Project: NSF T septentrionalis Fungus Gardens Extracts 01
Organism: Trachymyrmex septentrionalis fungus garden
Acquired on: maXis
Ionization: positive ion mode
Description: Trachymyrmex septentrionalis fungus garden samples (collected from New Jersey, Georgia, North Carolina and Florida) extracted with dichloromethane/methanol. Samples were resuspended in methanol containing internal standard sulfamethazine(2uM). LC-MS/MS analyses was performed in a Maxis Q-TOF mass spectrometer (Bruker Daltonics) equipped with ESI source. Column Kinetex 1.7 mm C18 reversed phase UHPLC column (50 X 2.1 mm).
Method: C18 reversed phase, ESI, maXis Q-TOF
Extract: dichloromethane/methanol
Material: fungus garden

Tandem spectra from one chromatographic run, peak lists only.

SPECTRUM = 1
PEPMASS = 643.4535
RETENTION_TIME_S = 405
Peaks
* 195.1000 (rel. 15)
* 201.1687 (rel. 11)
* 207.0973 (rel. 36)
* 289.1118 (rel. 10)
* 290.0643 (rel. 10)
* 297.2389 (rel. 13)
* 317.2066 (rel. 116)
* 318.2107 (rel. 27)
* 333.1725 (rel. 15)
* 334.2091 (rel. 10)
* 335.2146 (rel. 13)
* 349.2341 (rel. 999)
* 350.2376 (rel. 205)
* 351.1831 (rel. 12)
* 351.2459 (rel. 66)
* 352.2099 (rel. 12)
* 365.1346 (rel. 22)
* 367.1553 (rel. 16)
* 369.1954 (rel. 45)
* 371.2107 (rel. 11)
* 397.3362 (rel. 11)
* 572.2732 (rel. 11)
* 605.4221 (rel. 11)
* 641.2888 (rel. 22)
//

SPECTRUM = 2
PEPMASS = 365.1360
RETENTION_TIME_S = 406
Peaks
* 196.1407 (rel. 97)
* 206.1538 (rel. 121)
* 213.0717 (rel. 72)
* 243.1001 (rel. 224)
* 250.1385 (rel. 116)
* 272.9615 (rel. 39)
* 284.2903 (rel. 116)
* 299.0470 (rel. 63)
* 308.2242 (rel. 87)
* 318.2460 (rel. 106)
* 330.2502 (rel. 61)
* 331.3265 (rel. 91)
* 333.1715 (rel. 104)
* 365.1357 (rel. 999)
//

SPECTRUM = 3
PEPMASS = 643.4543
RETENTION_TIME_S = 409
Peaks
* 183.1132 (rel. 17)
* 195.0974 (rel. 12)
* 209.1149 (rel. 18)
* 251.2372 (rel. 12)
* 303.1682 (rel. 20)
* 317.2089 (rel. 110)
* 324.2004 (rel. 14)
* 335.2186 (rel. 12)
* 336.2132 (rel. 12)
* 349.0467 (rel. 16)
* 349.2352 (rel. 999)
* 350.2382 (rel. 204)
* 351.1830 (rel. 38)
* 351.2476 (rel. 80)
* 352.1812 (rel. 20)
* 352.2486 (rel. 25)
* 361.1846 (rel. 15)
* 365.1350 (rel. 26)
* 365.2871 (rel. 12)
* 385.3600 (rel. 13)
* 388.2324 (rel. 13)
* 409.1401 (rel. 14)
* 409.2117 (rel. 15)
* 463.2436 (rel. 12)
* 497.1664 (rel. 12)
* 614.2169 (rel. 13)
* 640.3911 (rel. 15)
* 641.3912 (rel. 18)
//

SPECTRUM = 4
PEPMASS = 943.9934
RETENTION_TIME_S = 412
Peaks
* 219.1334 (rel. 131)
* 223.0988 (rel. 157)
* 290.2172 (rel. 124)
* 303.2031 (rel. 171)
* 353.1711 (rel. 131)
* 373.1503 (rel. 150)
* 414.1584 (rel. 134)
* 435.3364 (rel. 141)
* 445.2927 (rel. 147)
* 480.4829 (rel. 177)
* 481.2490 (rel. 152)
* 499.2190 (rel. 140)
* 521.3064 (rel. 131)
* 546.2492 (rel. 127)
* 562.2794 (rel. 161)
* 573.2656 (rel. 166)
* 589.2624 (rel. 129)
* 621.4844 (rel. 214)
* 748.4924 (rel. 161)
* 754.0898 (rel. 124)
* 764.3635 (rel. 159)
* 828.5420 (rel. 152)
* 865.4186 (rel. 133)
* 879.3112 (rel. 175)
* 886.5638 (rel. 149)
* 894.4578 (rel. 240)
* 909.3972 (rel. 129)
* 943.9962 (rel. 999)
//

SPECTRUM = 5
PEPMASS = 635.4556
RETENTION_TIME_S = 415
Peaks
* 205.0877 (rel. 17)
* 319.1938 (rel. 230)
* 320.1991 (rel. 35)
* 321.2391 (rel. 142)
* 322.2489 (rel. 22)
* 335.1244 (rel. 128)
* 335.2183 (rel. 34)
* 336.1230 (rel. 23)
* 337.1069 (rel. 27)
* 337.2053 (rel. 999)
* 338.2073 (rel. 140)
* 339.2025 (rel. 48)
* 339.2403 (rel. 11)
* 341.1950 (rel. 21)
* 352.1854 (rel. 14)
* 355.2159 (rel. 344)
* 356.2191 (rel. 62)
* 358.2173 (rel. 11)
* 360.2222 (rel. 14)
* 369.1976 (rel. 11)
* 373.2223 (rel. 26)
* 374.2333 (rel. 11)
* 503.4221 (rel. 11)
* 507.2368 (rel. 10)
* 632.4546 (rel. 10)
* 633.3947 (rel. 16)
//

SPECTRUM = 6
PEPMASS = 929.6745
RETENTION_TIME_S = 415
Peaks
* 319.1938 (rel. 224)
* 320.1976 (rel. 22)
* 333.1763 (rel. 35)
* 337.2049 (rel. 999)
* 337.3434 (rel. 21)
* 338.2119 (rel. 55)
* 351.1877 (rel. 114)
* 353.2057 (rel. 22)
* 355.2144 (rel. 772)
* 356.2194 (rel. 76)
* 369.1968 (rel. 178)
* 370.2015 (rel. 19)
* 373.2253 (rel. 587)
* 374.2273 (rel. 49)
* 497.2898 (rel. 21)
* 599.4326 (rel. 268)
* 600.4285 (rel. 50)
* 603.5450 (rel. 21)
* 613.4107 (rel. 154)
* 617.4434 (rel. 471)
* 618.4501 (rel. 119)
* 631.4323 (rel. 192)
* 632.4221 (rel. 65)
* 633.4203 (rel. 28)
* 635.4545 (rel. 434)
* 636.4594 (rel. 33)
* 636.4777 (rel. 38)
* 927.5912 (rel. 23)
//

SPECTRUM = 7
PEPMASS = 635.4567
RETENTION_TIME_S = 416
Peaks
* 207.0977 (rel. 21)
* 238.0636 (rel. 15)
* 270.1089 (rel. 13)
* 303.2253 (rel. 28)
* 312.2366 (rel. 16)
* 319.1933 (rel. 287)
* 320.1950 (rel. 59)
* 320.2465 (rel. 18)
* 321.2025 (rel. 20)
* 321.2409 (rel. 403)
* 322.2443 (rel. 116)
* 335.1233 (rel. 555)
* 335.2163 (rel. 35)
* 336.1280 (rel. 85)
* 337.1058 (rel. 49)
* 337.2046 (rel. 999)
* 338.2061 (rel. 178)
* 339.2247 (rel. 30)
* 353.2010 (rel. 25)
* 355.2149 (rel. 290)
* 356.2197 (rel. 38)
* 357.2208 (rel. 31)
* 373.2272 (rel. 100)
* 379.2424 (rel. 13)
* 552.2906 (rel. 14)
* 577.3051 (rel. 18)
* 633.2003 (rel. 12)
* 633.4183 (rel. 13)
//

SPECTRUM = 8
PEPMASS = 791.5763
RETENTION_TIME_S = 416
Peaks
* 261.2369 (rel. 27)
* 263.0302 (rel. 29)
* 265.1465 (rel. 21)
* 321.2382 (rel. 328)
* 322.2503 (rel. 28)
* 335.1334 (rel. 34)
* 339.1065 (rel. 21)
* 344.1781 (rel. 26)
* 422.2516 (rel. 25)
* 427.0831 (rel. 25)
* 467.3519 (rel. 23)
* 475.3375 (rel. 24)
* 479.3198 (rel. 40)
* 480.3109 (rel. 29)
* 491.2777 (rel. 26)
* 491.3347 (rel. 27)
* 493.3273 (rel. 999)
* 494.3341 (rel. 396)
* 495.2346 (rel. 23)
* 495.2938 (rel. 63)
* 495.3364 (rel. 70)
* 497.2816 (rel. 81)
* 512.3445 (rel. 26)
* 585.7253 (rel. 26)
* 655.8592 (rel. 25)
* 762.1360 (rel. 24)
* 789.4364 (rel. 33)
* 789.4820 (rel. 23)
//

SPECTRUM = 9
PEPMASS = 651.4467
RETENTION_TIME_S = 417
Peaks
* 147.0845 (rel. 154)
* 184.1001 (rel. 178)
* 221.1398 (rel. 157)
* 247.1021 (rel. 173)
* 257.1051 (rel. 378)
* 259.1115 (rel. 173)
* 275.1172 (rel. 629)
* 319.1924 (rel. 246)
* 320.1976 (rel. 281)
* 334.1976 (rel. 181)
* 335.1248 (rel. 276)
* 335.1752 (rel. 179)
* 337.2055 (rel. 999)
* 338.2080 (rel. 175)
* 349.2376 (rel. 244)
* 353.1779 (rel. 286)
* 353.2610 (rel. 327)
* 354.2007 (rel. 192)
* 355.2094 (rel. 454)
* 355.2545 (rel. 186)
* 356.2149 (rel. 179)
* 371.2172 (rel. 247)
* 395.2697 (rel. 168)
* 470.3340 (rel. 210)
* 575.2833 (rel. 184)
* 649.3956 (rel. 154)
* 649.4526 (rel. 561)
* 651.4539 (rel. 221)
//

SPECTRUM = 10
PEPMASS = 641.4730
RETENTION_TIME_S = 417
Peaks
* 173.2057 (rel. 171)
* 207.1061 (rel. 169)
* 221.1273 (rel. 237)
* 241.0785 (rel. 154)
* 243.0318 (rel. 142)
* 259.1996 (rel. 161)
* 274.1573 (rel. 136)
* 275.1260 (rel. 206)
* 324.2883 (rel. 214)
* 327.2287 (rel. 517)
* 339.9684 (rel. 224)
* 341.1876 (rel. 165)
* 342.2211 (rel. 356)
* 343.2193 (rel. 999)
* 345.2287 (rel. 146)
* 347.2172 (rel. 187)
* 354.1365 (rel. 259)
* 358.0820 (rel. 175)
* 358.1421 (rel. 138)
* 367.1895 (rel. 181)
* 412.9453 (rel. 134)
* 415.2730 (rel. 165)
* 469.3462 (rel. 177)
* 506.2345 (rel. 200)
* 512.2913 (rel. 148)
* 573.4094 (rel. 142)
* 596.2630 (rel. 140)
* 621.4172 (rel. 152)
//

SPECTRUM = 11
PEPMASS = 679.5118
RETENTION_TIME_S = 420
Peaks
* 184.0718 (rel. 40)
* 231.0538 (rel. 44)
* 231.1786 (rel. 32)
* 247.0835 (rel. 32)
* 247.1681 (rel. 35)
* 262.1862 (rel. 42)
* 275.0586 (rel. 38)
* 311.1120 (rel. 33)
* 351.2513 (rel. 999)
* 352.2526 (rel. 179)
* 353.1952 (rel. 81)
* 353.2619 (rel. 34)
* 365.2246 (rel. 56)
* 366.2025 (rel. 37)
* 367.2114 (rel. 62)
* 368.2252 (rel. 31)
* 371.2053 (rel. 84)
* 380.2405 (rel. 442)
* 381.2443 (rel. 70)
* 385.2253 (rel. 159)
* 386.4066 (rel. 31)
* 403.2283 (rel. 43)
* 413.6843 (rel. 34)
* 502.3831 (rel. 33)
* 509.8156 (rel. 39)
* 647.4061 (rel. 35)
* 661.4243 (rel. 37)
* 677.3994 (rel. 36)
//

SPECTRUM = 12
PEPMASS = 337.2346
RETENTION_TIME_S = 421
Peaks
* 198.1498 (rel. 109)
* 201.1671 (rel. 145)
* 211.0629 (rel. 116)
* 217.1929 (rel. 73)
* 221.1463 (rel. 86)
* 227.0883 (rel. 152)
* 229.0852 (rel. 139)
* 234.9660 (rel. 49)
* 235.1268 (rel. 155)
* 236.1454 (rel. 93)
* 248.0821 (rel. 99)
* 251.2141 (rel. 170)
* 256.2718 (rel. 227)
* 260.2321 (rel. 93)
* 261.2222 (rel. 143)
* 262.2274 (rel. 124)
* 269.1157 (rel. 120)
* 278.2495 (rel. 673)
* 295.1534 (rel. 76)
* 296.2593 (rel. 999)
* 297.1945 (rel. 63)
* 297.2624 (rel. 133)
* 310.2673 (rel. 85)
* 320.2543 (rel. 66)
* 332.2166 (rel. 51)
* 335.1894 (rel. 97)
//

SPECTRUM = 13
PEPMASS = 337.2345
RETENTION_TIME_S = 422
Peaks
* 195.0929 (rel. 29)
* 195.1399 (rel. 55)
* 198.1491 (rel. 55)
* 208.1699 (rel. 47)
* 213.1650 (rel. 41)
* 221.1186 (rel. 40)
* 224.1256 (rel. 41)
* 229.0721 (rel. 72)
* 243.2201 (rel. 73)
* 245.0691 (rel. 37)
* 248.0621 (rel. 52)
* 256.2616 (rel. 77)
* 257.2713 (rel. 42)
* 258.2750 (rel. 62)
* 259.1172 (rel. 60)
* 261.2216 (rel. 217)
* 276.9940 (rel. 45)
* 278.2455 (rel. 355)
* 279.2362 (rel. 77)
* 285.1858 (rel. 28)
* 293.2364 (rel. 54)
* 296.1718 (rel. 42)
* 296.2571 (rel. 999)
* 297.2610 (rel. 61)
* 299.1021 (rel. 32)
* 310.2756 (rel. 40)
* 320.2693 (rel. 28)
* 335.2012 (rel. 29)
//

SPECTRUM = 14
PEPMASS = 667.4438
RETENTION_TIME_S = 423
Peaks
* 207.0974 (rel. 72)
* 211.0647 (rel. 352)
* 217.0725 (rel. 138)
* 229.0753 (rel. 528)
* 231.1453 (rel. 61)
* 235.0862 (rel. 131)
* 238.1003 (rel. 55)
* 247.0860 (rel. 934)
* 248.0853 (rel. 96)
* 249.0853 (rel. 53)
* 261.1013 (rel. 213)
* 262.1044 (rel. 88)
* 299.1604 (rel. 51)
* 304.1936 (rel. 67)
* 335.1888 (rel. 296)
* 339.1883 (rel. 57)
* 351.2504 (rel. 205)
* 353.2003 (rel. 999)
* 354.1994 (rel. 144)
* 359.2126 (rel. 95)
* 371.2099 (rel. 612)
* 372.2121 (rel. 188)
* 373.2137 (rel. 64)
* 378.2684 (rel. 54)
* 493.3414 (rel. 52)
* 510.3573 (rel. 52)
* 591.4777 (rel. 56)
* 665.4571 (rel. 112)
//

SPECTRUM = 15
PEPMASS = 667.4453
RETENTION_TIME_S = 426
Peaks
* 184.0779 (rel. 104)
* 199.0941 (rel. 50)
* 207.0997 (rel. 56)
* 211.0645 (rel. 377)
* 217.0757 (rel. 86)
* 217.1238 (rel. 85)
* 223.0673 (rel. 51)
* 229.0754 (rel. 310)
* 230.0757 (rel. 160)
* 242.0750 (rel. 54)
* 247.0864 (rel. 756)
* 259.0810 (rel. 82)
* 275.0785 (rel. 51)
* 319.0963 (rel. 48)
* 320.2270 (rel. 50)
* 335.1904 (rel. 296)
* 351.2129 (rel. 61)
* 351.2505 (rel. 373)
* 352.2527 (rel. 107)
* 353.1982 (rel. 999)
* 354.2078 (rel. 176)
* 355.2022 (rel. 75)
* 370.1718 (rel. 49)
* 371.2118 (rel. 580)
* 372.2067 (rel. 88)
* 431.8038 (rel. 64)
* 623.2577 (rel. 54)
* 665.4553 (rel. 83)
//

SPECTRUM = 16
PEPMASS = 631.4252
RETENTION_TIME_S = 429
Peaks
* 190.1392 (rel. 65)
* 209.1238 (rel. 62)
* 247.2066 (rel. 140)
* 254.0915 (rel. 69)
* 297.2444 (rel. 63)
* 309.1269 (rel. 63)
* 319.2236 (rel. 999)
* 320.2251 (rel. 195)
* 323.1745 (rel. 62)
* 325.6712 (rel. 68)
* 335.1926 (rel. 251)
* 337.1032 (rel. 291)
* 337.2393 (rel. 74)
* 338.1072 (rel. 87)
* 353.2013 (rel. 489)
* 354.2103 (rel. 63)
* 355.2030 (rel. 61)
* 371.2125 (rel. 533)
* 372.2147 (rel. 204)
* 392.2982 (rel. 63)
* 427.3044 (rel. 65)
* 504.3323 (rel. 74)
* 509.2817 (rel. 61)
* 535.3235 (rel. 72)
* 546.3137 (rel. 68)
* 620.9740 (rel. 68)
* 629.3736 (rel. 83)
* 631.4242 (rel. 187)
//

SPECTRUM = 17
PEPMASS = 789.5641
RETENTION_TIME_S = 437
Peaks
* 223.0621 (rel. 53)
* 261.1794 (rel. 55)
* 309.1711 (rel. 50)
* 313.2867 (rel. 45)
* 314.2097 (rel. 44)
* 319.2245 (rel. 999)
* 320.2302 (rel. 278)
* 321.2431 (rel. 162)
* 323.2382 (rel. 46)
* 341.2051 (rel. 45)
* 363.1591 (rel. 46)
* 369.2045 (rel. 47)
* 376.1906 (rel. 70)
* 381.7402 (rel. 55)
* 425.3570 (rel. 81)
* 433.2775 (rel. 48)
* 448.2683 (rel. 59)
* 492.2826 (rel. 49)
* 493.2432 (rel. 52)
* 493.3320 (rel. 52)
* 495.2734 (rel. 59)
* 507.2447 (rel. 50)
* 572.1978 (rel. 46)
* 575.4804 (rel. 55)
* 607.3149 (rel. 53)
* 624.3487 (rel. 56)
* 680.2073 (rel. 52)
* 719.3929 (rel. 57)
//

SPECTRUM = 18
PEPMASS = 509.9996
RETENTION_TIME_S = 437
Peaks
* 179.0961 (rel. 125)
* 197.0783 (rel. 146)
* 210.0484 (rel. 195)
* 231.0413 (rel. 107)
* 232.1286 (rel. 179)
* 232.9781 (rel. 103)
* 281.2247 (rel. 110)
* 309.1795 (rel. 163)
* 349.1693 (rel. 121)
* 364.2823 (rel. 107)
* 364.6934 (rel. 172)
* 388.2941 (rel. 130)
* 398.9742 (rel. 130)
* 401.2314 (rel. 125)
* 407.1990 (rel. 114)
* 409.3393 (rel. 159)
* 417.1541 (rel. 199)
* 419.1612 (rel. 123)
* 424.4735 (rel. 150)
* 444.3535 (rel. 108)
* 446.3325 (rel. 148)
* 447.3545 (rel. 130)
* 465.3449 (rel. 172)
* 477.3725 (rel. 110)
* 491.3148 (rel. 213)
* 493.3257 (rel. 132)
* 507.3263 (rel. 999)
* 508.3505 (rel. 199)
//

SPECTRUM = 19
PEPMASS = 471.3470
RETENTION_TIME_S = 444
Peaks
* 187.1480 (rel. 605)
* 189.1637 (rel. 999)
* 191.1766 (rel. 363)
* 203.1458 (rel. 224)
* 203.1769 (rel. 362)
* 205.1598 (rel. 608)
* 213.1646 (rel. 238)
* 215.1791 (rel. 234)
* 217.1551 (rel. 342)
* 217.1978 (rel. 189)
* 229.1538 (rel. 160)
* 229.1955 (rel. 182)
* 231.1765 (rel. 246)
* 235.1711 (rel. 736)
* 253.1931 (rel. 202)
* 263.1670 (rel. 305)
* 273.2227 (rel. 183)
* 285.2155 (rel. 307)
* 286.2266 (rel. 196)
* 303.1913 (rel. 202)
* 311.2370 (rel. 215)
* 313.2147 (rel. 256)
* 390.3191 (rel. 164)
* 407.3355 (rel. 479)
* 425.3355 (rel. 420)
* 435.3211 (rel. 252)
* 453.3367 (rel. 346)
* 471.3427 (rel. 523)
//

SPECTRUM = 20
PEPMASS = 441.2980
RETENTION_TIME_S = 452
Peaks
* 173.1449 (rel. 343)
* 177.1533 (rel. 253)
* 189.1646 (rel. 328)
* 192.1911 (rel. 256)
* 203.1811 (rel. 382)
* 205.0848 (rel. 999)
* 209.0969 (rel. 304)
* 220.1230 (rel. 274)
* 226.0966 (rel. 322)
* 247.2067 (rel. 316)
* 252.1424 (rel. 292)
* 254.2169 (rel. 301)
* 255.1403 (rel. 307)
* 273.1500 (rel. 262)
* 277.1568 (rel. 385)
* 281.1560 (rel. 479)
* 283.2562 (rel. 313)
* 293.1804 (rel. 265)
* 293.2188 (rel. 259)
* 299.1952 (rel. 313)
* 313.2015 (rel. 256)
* 314.9833 (rel. 343)
* 321.2243 (rel. 280)
* 340.3168 (rel. 490)
* 360.2459 (rel. 295)
* 395.2111 (rel. 379)
* 396.2264 (rel. 307)
* 407.1002 (rel. 253)
//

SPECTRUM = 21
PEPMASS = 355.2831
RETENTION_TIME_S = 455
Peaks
* 195.0686 (rel. 83)
* 209.1336 (rel. 132)
* 241.1140 (rel. 114)
* 245.2300 (rel. 76)
* 263.2336 (rel. 100)
* 267.2437 (rel. 73)
* 285.0459 (rel. 132)
* 313.2597 (rel. 137)
* 315.0017 (rel. 113)
* 331.2081 (rel. 91)
* 353.1580 (rel. 62)
* 353.1961 (rel. 110)
* 355.2812 (rel. 999)
//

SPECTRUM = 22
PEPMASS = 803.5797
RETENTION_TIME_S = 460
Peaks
* 203.1444 (rel. 32)
* 206.0971 (rel. 34)
* 220.1075 (rel. 39)
* 221.1153 (rel. 999)
* 222.1162 (rel. 102)
* 247.1736 (rel. 35)
* 251.1929 (rel. 35)
* 253.1417 (rel. 33)
* 290.1400 (rel. 37)
* 303.2277 (rel. 143)
* 304.2308 (rel. 56)
* 318.2181 (rel. 41)
* 347.2565 (rel. 730)
* 348.2581 (rel. 348)
* 349.2344 (rel. 282)
* 349.2704 (rel. 84)
* 350.2472 (rel. 85)
* 353.2592 (rel. 53)
* 361.1986 (rel. 41)
* 377.2466 (rel. 34)
* 469.2899 (rel. 46)
* 477.3375 (rel. 101)
* 479.2746 (rel. 41)
* 481.2931 (rel. 35)
* 490.3140 (rel. 32)
* 538.3533 (rel. 34)
* 540.7522 (rel. 44)
* 801.5316 (rel. 48)
//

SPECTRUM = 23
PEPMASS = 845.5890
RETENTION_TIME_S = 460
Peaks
* 191.0977 (rel. 40)
* 253.0743 (rel. 41)
* 263.2385 (rel. 59)
* 279.2295 (rel. 56)
* 303.2274 (rel. 999)
* 304.2311 (rel. 338)
* 377.2657 (rel. 157)
* 378.2696 (rel. 77)
* 379.1513 (rel. 50)
* 390.3329 (rel. 107)
* 391.2390 (rel. 62)
* 391.3632 (rel. 54)
* 396.1713 (rel. 45)
* 454.2121 (rel. 40)
* 489.3304 (rel. 60)
* 490.3104 (rel. 60)
* 498.3609 (rel. 40)
* 500.3012 (rel. 41)
* 516.3335 (rel. 42)
* 524.3112 (rel. 44)
* 603.2490 (rel. 41)
* 607.3188 (rel. 40)
* 683.4183 (rel. 43)
* 724.8295 (rel. 56)
* 727.3394 (rel. 42)
* 765.5350 (rel. 48)
* 808.0020 (rel. 226)
* 825.6155 (rel. 41)
//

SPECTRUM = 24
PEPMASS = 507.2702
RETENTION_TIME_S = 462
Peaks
* 182.0993 (rel. 97)
* 193.0880 (rel. 70)
* 201.1576 (rel. 59)
* 206.1646 (rel. 80)
* 217.1539 (rel. 76)
* 222.0997 (rel. 54)
* 223.1694 (rel. 80)
* 235.0824 (rel. 116)
* 241.0785 (rel. 122)
* 244.2244 (rel. 86)
* 275.1865 (rel. 58)
* 281.1394 (rel. 106)
* 337.2243 (rel. 88)
* 343.1461 (rel. 66)
* 357.3445 (rel. 73)
* 359.1822 (rel. 77)
* 369.1958 (rel. 65)
* 381.1362 (rel. 91)
* 383.3224 (rel. 88)
* 392.1939 (rel. 58)
* 408.2791 (rel. 54)
* 421.3065 (rel. 101)
* 435.2660 (rel. 72)
* 452.9579 (rel. 59)
* 458.4539 (rel. 97)
* 476.3520 (rel. 68)
* 489.2886 (rel. 64)
* 507.2707 (rel. 999)
//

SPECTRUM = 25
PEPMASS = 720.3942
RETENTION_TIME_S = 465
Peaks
* 185.1000 (rel. 99)
* 275.2005 (rel. 99)
* 283.2495 (rel. 107)
* 286.1807 (rel. 118)
* 287.1816 (rel. 114)
* 304.1926 (rel. 110)
* 313.2742 (rel. 144)
* 329.1933 (rel. 105)
* 337.1080 (rel. 144)
* 364.2136 (rel. 102)
* 365.2276 (rel. 133)
* 388.2195 (rel. 102)
* 388.2590 (rel. 110)
* 395.2250 (rel. 131)
* 404.2920 (rel. 171)
* 414.2207 (rel. 120)
* 427.2579 (rel. 146)
* 427.3374 (rel. 109)
* 499.2460 (rel. 133)
* 563.3669 (rel. 140)
* 575.4974 (rel. 125)
* 600.3654 (rel. 181)
* 660.3761 (rel. 436)
* 661.3669 (rel. 170)
* 666.3845 (rel. 133)
* 683.4208 (rel. 128)
* 718.4044 (rel. 191)
* 720.3966 (rel. 999)
//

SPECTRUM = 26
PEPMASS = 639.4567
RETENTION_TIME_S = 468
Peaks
* 226.2167 (rel. 150)
* 229.1120 (rel. 165)
* 231.1297 (rel. 153)
* 274.1873 (rel. 139)
* 299.1963 (rel. 148)
* 305.2408 (rel. 115)
* 317.1988 (rel. 111)
* 323.2314 (rel. 132)
* 331.2237 (rel. 999)
* 332.2275 (rel. 191)
* 333.2885 (rel. 129)
* 354.1868 (rel. 144)
* 369.1872 (rel. 262)
* 370.1865 (rel. 153)
* 386.9697 (rel. 135)
* 399.2482 (rel. 129)
* 478.2524 (rel. 126)
* 483.3382 (rel. 115)
* 491.3324 (rel. 138)
* 496.2239 (rel. 129)
* 549.2366 (rel. 145)
* 552.2567 (rel. 111)
* 558.3489 (rel. 161)
* 581.2786 (rel. 190)
* 609.2693 (rel. 265)
* 611.2549 (rel. 126)
* 611.3283 (rel. 145)
* 623.2502 (rel. 108)
//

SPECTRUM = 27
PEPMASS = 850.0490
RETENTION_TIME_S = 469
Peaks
* 184.0725 (rel. 57)
* 196.0799 (rel. 42)
* 223.2032 (rel. 41)
* 255.1876 (rel. 56)
* 281.2071 (rel. 45)
* 329.2088 (rel. 58)
* 335.2482 (rel. 47)
* 361.0894 (rel. 54)
* 367.2629 (rel. 51)
* 380.2020 (rel. 56)
* 421.2546 (rel. 48)
* 435.3342 (rel. 46)
* 480.2713 (rel. 67)
* 488.3894 (rel. 48)
* 512.1547 (rel. 41)
* 534.2963 (rel. 54)
* 718.1866 (rel. 41)
* 733.4132 (rel. 49)
* 760.4402 (rel. 52)
* 773.5375 (rel. 47)
* 802.3447 (rel. 43)
* 807.9990 (rel. 999)
* 808.0952 (rel. 90)
* 809.0187 (rel. 110)
* 846.4677 (rel. 163)
* 846.5267 (rel. 55)
* 847.4684 (rel. 67)
* 847.5231 (rel. 41)
//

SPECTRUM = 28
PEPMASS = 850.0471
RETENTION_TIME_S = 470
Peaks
* 186.0833 (rel. 57)
* 189.1605 (rel. 57)
* 201.1287 (rel. 59)
* 209.1138 (rel. 45)
* 249.1938 (rel. 50)
* 299.2577 (rel. 107)
* 312.0968 (rel. 62)
* 343.1580 (rel. 69)
* 352.8373 (rel. 57)
* 366.1848 (rel. 65)
* 377.2607 (rel. 58)
* 405.1767 (rel. 44)
* 423.2067 (rel. 44)
* 424.2618 (rel. 53)
* 435.2263 (rel. 66)
* 447.2885 (rel. 56)
* 471.3919 (rel. 44)
* 525.2772 (rel. 45)
* 595.2809 (rel. 46)
* 675.9730 (rel. 46)
* 717.5104 (rel. 46)
* 791.4173 (rel. 60)
* 808.0003 (rel. 999)
* 809.0123 (rel. 140)
* 832.3826 (rel. 45)
* 846.4677 (rel. 45)
* 847.4537 (rel. 60)
* 848.5400 (rel. 64)
//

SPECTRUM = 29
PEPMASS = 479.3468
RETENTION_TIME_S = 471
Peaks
* 177.1657 (rel. 83)
* 216.1461 (rel. 128)
* 225.0546 (rel. 73)
* 225.0920 (rel. 97)
* 230.0102 (rel. 127)
* 285.0148 (rel. 73)
* 299.0583 (rel. 76)
* 308.1166 (rel. 161)
* 331.1458 (rel. 108)
* 347.2474 (rel. 104)
* 375.2392 (rel. 117)
* 387.1505 (rel. 101)
* 387.2007 (rel. 83)
* 416.9589 (rel. 57)
* 442.3767 (rel. 90)
* 460.2625 (rel. 77)
* 462.4163 (rel. 50)
* 477.2467 (rel. 39)
* 477.3195 (rel. 140)
* 479.3478 (rel. 999)
//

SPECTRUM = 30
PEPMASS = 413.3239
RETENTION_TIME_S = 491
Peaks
* 177.1485 (rel. 68)
* 184.0523 (rel. 60)
* 190.0698 (rel. 51)
* 195.1368 (rel. 38)
* 205.0406 (rel. 47)
* 209.1635 (rel. 63)
* 212.1507 (rel. 56)
* 234.1481 (rel. 45)
* 242.1613 (rel. 54)
* 265.0658 (rel. 52)
* 269.2333 (rel. 50)
* 273.2537 (rel. 45)
* 279.2722 (rel. 58)
* 284.1789 (rel. 33)
* 291.0937 (rel. 57)
* 299.7992 (rel. 59)
* 310.9958 (rel. 57)
* 319.1779 (rel. 67)
* 337.2007 (rel. 202)
* 357.1423 (rel. 48)
* 381.2585 (rel. 58)
* 383.3218 (rel. 76)
* 410.2834 (rel. 51)
* 413.3286 (rel. 999)
//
